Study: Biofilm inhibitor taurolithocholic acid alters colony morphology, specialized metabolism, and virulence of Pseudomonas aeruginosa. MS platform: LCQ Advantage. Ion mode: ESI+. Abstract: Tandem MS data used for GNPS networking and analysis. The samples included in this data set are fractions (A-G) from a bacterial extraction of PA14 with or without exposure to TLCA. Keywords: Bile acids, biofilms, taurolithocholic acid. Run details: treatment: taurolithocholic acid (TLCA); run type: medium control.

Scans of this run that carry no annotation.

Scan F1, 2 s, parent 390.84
(278.64, 72%)
(260.33, 21%)
(166.67, 52%)
(148.86, 100%)
(112.59, 6%)

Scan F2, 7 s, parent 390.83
(278.67, 70%)
(260.43, 19%)
(259.60, 5%)
(166.66, 44%)
(148.91, 100%)
(112.45, 4%)

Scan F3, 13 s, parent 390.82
(278.63, 83%)
(260.73, 6%)
(260.12, 15%)
(166.67, 57%)
(148.84, 100%)
(112.49, 5%)

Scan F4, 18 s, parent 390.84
(278.60, 65%)
(260.34, 23%)
(166.65, 53%)
(148.86, 100%)
(112.47, 4%)

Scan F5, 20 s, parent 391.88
(278.64, 100%)
(260.43, 42%)
(259.63, 6%)
(166.71, 32%)
(148.87, 66%)

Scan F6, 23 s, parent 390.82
(278.64, 87%)
(260.43, 21%)
(166.63, 59%)
(148.89, 100%)

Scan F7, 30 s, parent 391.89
(278.65, 100%)
(260.40, 51%)
(166.67, 34%)
(148.90, 80%)
(112.58, 4%)

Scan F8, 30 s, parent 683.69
(428.72, 100%)
(358.43, 43%)
(354.79, 12%)

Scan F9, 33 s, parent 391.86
(278.64, 100%)
(260.45, 42%)
(259.58, 14%)
(166.67, 26%)
(148.90, 72%)

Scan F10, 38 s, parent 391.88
(278.64, 100%)
(260.31, 52%)
(166.68, 31%)
(148.88, 84%)
(112.61, 4%)

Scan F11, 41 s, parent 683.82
(428.74, 100%)
(358.46, 42%)
(354.81, 13%)

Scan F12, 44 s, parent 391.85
(278.64, 100%)
(260.39, 55%)
(259.30, 9%)
(166.64, 36%)
(148.89, 81%)
(112.66, 4%)

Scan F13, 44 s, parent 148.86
(148.88, 100%)
(145.94, 2%)
(138.83, 1%)
(130.47, 8%)
(106.75, 2%)
(100.58, 6%)
(85.83, 4%)

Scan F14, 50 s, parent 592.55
(592.91, 100%)
(560.57, 5%)
(555.91, 23%)
(517.95, 3%)
(504.15, 6%)
(354.77, 10%)
(348.98, 12%)
(240.88, 10%)
(236.92, 5%)

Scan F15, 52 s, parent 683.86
(428.74, 100%)
(358.43, 46%)
(354.79, 16%)

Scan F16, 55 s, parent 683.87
(683.77, 5%)
(428.73, 100%)
(358.44, 32%)
(354.81, 11%)

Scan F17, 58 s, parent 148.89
(148.83, 100%)
(130.65, 3%)
(120.72, 2%)
(116.46, 1%)
(106.34, 1%)
(104.82, 2%)
(85.71, 3%)
(72.90, 1%)

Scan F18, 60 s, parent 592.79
(592.67, 100%)
(421.01, 2%)
(372.75, 2%)
(314.52, 5%)
(284.71, 3%)
(248.77, 7%)

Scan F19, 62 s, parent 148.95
(148.86, 100%)
(147.28, 2%)
(131.81, 2%)
(130.58, 2%)
(121.53, 5%)
(120.84, 3%)
(117.15, 1%)
(114.92, 2%)
(107.61, 1%)
(104.76, 4%)
(102.73, 2%)
(100.64, 1%)
(85.62, 3%)

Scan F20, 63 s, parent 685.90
(684.21, 10%)
(445.94, 5%)
(430.75, 43%)
(429.82, 100%)
(428.81, 66%)
(360.51, 13%)
(359.48, 12%)
(358.49, 17%)
(356.93, 6%)
(355.84, 8%)
(354.78, 10%)

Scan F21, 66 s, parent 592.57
(592.95, 100%)
(574.17, 4%)
(472.91, 7%)

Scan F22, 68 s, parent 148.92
(148.86, 100%)
(132.58, 1%)
(130.71, 7%)
(130.06, 1%)
(121.07, 1%)
(112.52, 1%)
(106.82, 2%)
(104.68, 1%)
(102.52, 2%)
(100.77, 4%)
(92.90, 2%)
(85.81, 6%)

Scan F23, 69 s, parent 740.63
(740.92, 100%)
(724.00, 12%)
(722.86, 31%)
(722.03, 5%)
(637.03, 12%)
(512.10, 14%)
(502.72, 6%)
(416.49, 15%)
(413.80, 10%)
(357.92, 8%)

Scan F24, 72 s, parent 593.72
(593.68, 100%)
(577.01, 21%)
(575.49, 99%)
(477.95, 57%)
(468.23, 8%)
(370.62, 28%)
(355.01, 10%)
(282.87, 10%)
(254.74, 42%)
(196.84, 13%)

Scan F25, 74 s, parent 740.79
(741.12, 100%)
(723.82, 28%)
(722.92, 18%)
(679.33, 4%)
(650.86, 13%)
(625.71, 11%)
(610.16, 53%)
(608.83, 40%)
(605.47, 4%)
(552.68, 8%)
(551.27, 9%)
(495.80, 20%)
(494.06, 5%)
(484.05, 91%)
(442.73, 15%)
(434.78, 11%)
(425.70, 7%)
(312.66, 7%)
(225.66, 12%)

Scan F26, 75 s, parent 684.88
(683.04, 5%)
(429.82, 31%)
(428.79, 100%)
(359.45, 8%)
(358.51, 18%)
(357.74, 5%)
(354.82, 9%)

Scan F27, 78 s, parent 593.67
(575.23, 100%)
(559.44, 17%)
(546.92, 59%)
(518.69, 29%)
(504.83, 88%)
(488.84, 29%)
(481.04, 22%)
(475.85, 53%)
(462.81, 21%)
(453.07, 7%)
(389.05, 14%)
(340.73, 25%)
(298.44, 23%)
(296.84, 13%)
(236.37, 38%)

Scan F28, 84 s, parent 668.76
(668.66, 100%)
(621.74, 11%)
(581.90, 8%)
(575.90, 4%)
(551.09, 24%)
(504.80, 9%)
(460.58, 31%)
(378.77, 7%)
(252.62, 18%)

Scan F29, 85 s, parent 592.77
(593.15, 58%)
(575.34, 27%)
(573.80, 78%)
(518.85, 16%)
(512.65, 21%)
(510.71, 36%)
(475.60, 89%)
(463.77, 38%)
(463.08, 46%)
(451.94, 24%)
(370.84, 100%)
(351.32, 40%)

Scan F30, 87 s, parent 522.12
(521.99, 100%)
(505.86, 25%)
(502.48, 30%)
(491.95, 9%)
(489.93, 5%)
(489.04, 19%)
(486.28, 6%)
(477.00, 5%)
(474.93, 9%)
(444.24, 6%)
(416.23, 24%)
(409.77, 32%)
(404.74, 15%)
(404.05, 4%)
(396.14, 11%)
(393.65, 14%)
(390.57, 57%)
(385.16, 10%)
(367.42, 7%)
(361.90, 11%)
(339.02, 7%)
(309.70, 6%)
(301.60, 17%)
(300.19, 33%)
(299.54, 11%)
(295.96, 11%)
(278.71, 22%)
(260.30, 12%)

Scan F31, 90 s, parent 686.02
(686.00, 11%)
(445.86, 4%)
(430.76, 99%)
(429.85, 85%)
(428.86, 100%)
(428.12, 5%)
(360.43, 14%)
(359.54, 20%)
(358.53, 24%)
(356.82, 12%)
(355.69, 13%)
(354.81, 11%)
(284.61, 5%)

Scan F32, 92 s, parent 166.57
(166.87, 77%)
(149.78, 6%)
(148.85, 100%)
(138.77, 5%)
(137.92, 9%)
(120.96, 6%)
(119.90, 9%)
(110.56, 5%)

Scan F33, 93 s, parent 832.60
(787.92, 5%)
(724.30, 6%)
(703.33, 8%)
(576.64, 9%)
(502.70, 25%)
(428.86, 16%)
(426.57, 7%)
(355.83, 7%)
(354.78, 100%)
(298.29, 10%)
(285.65, 11%)
(284.65, 24%)
(268.80, 5%)

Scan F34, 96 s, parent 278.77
(278.86, 48%)
(260.68, 17%)
(259.90, 7%)
(218.77, 5%)
(204.61, 15%)
(180.30, 13%)
(166.64, 100%)
(148.87, 35%)
(146.81, 4%)
(100.90, 7%)

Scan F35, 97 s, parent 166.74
(166.89, 100%)
(165.18, 5%)
(148.78, 88%)
(138.77, 9%)
(129.93, 9%)
(124.54, 5%)
(120.76, 9%)
(119.82, 21%)
(104.82, 10%)

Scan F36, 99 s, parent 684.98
(684.93, 5%)
(683.15, 8%)
(429.75, 54%)
(428.77, 100%)
(359.51, 9%)
(358.59, 11%)
(357.95, 7%)
(355.74, 5%)
(354.75, 17%)

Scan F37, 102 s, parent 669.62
(669.79, 100%)
(638.44, 11%)
(578.40, 27%)
(565.01, 14%)
(521.23, 9%)
(401.51, 46%)
(374.88, 49%)
(298.90, 29%)
(216.60, 38%)

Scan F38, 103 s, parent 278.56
(278.85, 92%)
(271.77, 18%)
(261.92, 38%)
(260.56, 68%)
(231.42, 49%)
(220.93, 4%)
(204.55, 75%)
(183.31, 21%)
(166.58, 100%)
(148.78, 93%)
(135.85, 5%)
(101.72, 26%)
(96.70, 12%)

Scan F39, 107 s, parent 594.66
(576.38, 57%)
(559.98, 100%)
(548.73, 36%)
(490.47, 48%)
(476.50, 32%)
(284.70, 87%)

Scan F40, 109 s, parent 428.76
(429.06, 100%)
(382.69, 4%)
(372.49, 3%)
(358.44, 52%)
(340.85, 5%)
(283.94, 3%)
(225.34, 3%)

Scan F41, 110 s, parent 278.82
(278.85, 18%)
(271.52, 8%)
(260.91, 5%)
(204.47, 45%)
(180.64, 7%)
(166.63, 100%)
(154.94, 4%)
(148.83, 34%)

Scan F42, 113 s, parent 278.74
(278.98, 41%)
(261.05, 7%)
(220.53, 12%)
(218.64, 5%)
(204.43, 41%)
(184.72, 5%)
(166.67, 100%)
(166.02, 17%)
(148.76, 53%)

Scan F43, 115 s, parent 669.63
(669.98, 47%)
(651.35, 100%)
(650.72, 40%)
(634.96, 12%)
(537.37, 33%)
(500.97, 21%)
(489.03, 7%)
(434.97, 15%)
(358.93, 7%)
(344.74, 22%)

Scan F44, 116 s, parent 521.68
(521.37, 25%)
(504.62, 100%)
(503.24, 13%)
(489.71, 7%)
(413.56, 9%)
(389.22, 6%)
(311.85, 6%)
(300.49, 29%)
(299.52, 26%)
(298.45, 74%)
(282.59, 6%)
(259.05, 5%)

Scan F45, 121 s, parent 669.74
(606.79, 100%)
(546.85, 69%)
(536.62, 36%)
(519.91, 43%)
(426.77, 72%)
(425.92, 76%)
(407.65, 28%)

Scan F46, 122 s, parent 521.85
(521.76, 85%)
(505.65, 20%)
(504.71, 95%)
(502.99, 23%)
(489.65, 9%)
(460.82, 15%)
(450.95, 15%)
(445.07, 10%)
(412.92, 8%)
(409.69, 26%)
(406.60, 17%)
(394.47, 8%)
(385.76, 11%)
(361.51, 9%)
(360.49, 18%)
(351.48, 13%)
(336.91, 9%)
(317.83, 29%)
(300.44, 100%)
(299.36, 8%)
(298.37, 22%)
(297.57, 7%)
(283.12, 9%)
(282.48, 20%)
(278.57, 9%)
(271.19, 7%)
(249.95, 19%)
(164.53, 7%)

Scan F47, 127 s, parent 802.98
(803.30, 100%)
(785.19, 13%)
(771.13, 7%)
(752.28, 15%)
(739.86, 9%)
(575.21, 10%)

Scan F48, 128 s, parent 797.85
(780.26, 80%)
(779.13, 85%)
(685.22, 100%)

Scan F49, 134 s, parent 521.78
(521.99, 25%)
(504.82, 42%)
(490.85, 16%)
(475.11, 22%)
(409.62, 100%)
(403.17, 36%)
(394.65, 7%)
(359.28, 6%)
(299.20, 10%)
(298.33, 16%)
(224.67, 11%)

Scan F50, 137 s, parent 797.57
(705.23, 100%)
(662.28, 40%)
(652.33, 36%)
(645.07, 23%)
(405.74, 38%)

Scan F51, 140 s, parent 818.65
(818.47, 77%)
(817.05, 32%)
(800.95, 23%)
(799.88, 100%)
(797.31, 20%)
(761.96, 31%)
(757.23, 12%)
(750.08, 18%)
(718.17, 19%)
(705.19, 32%)
(669.27, 29%)
(630.95, 7%)
(426.68, 5%)
(406.60, 17%)
(334.26, 40%)
(332.70, 11%)
(313.40, 37%)
(298.39, 29%)
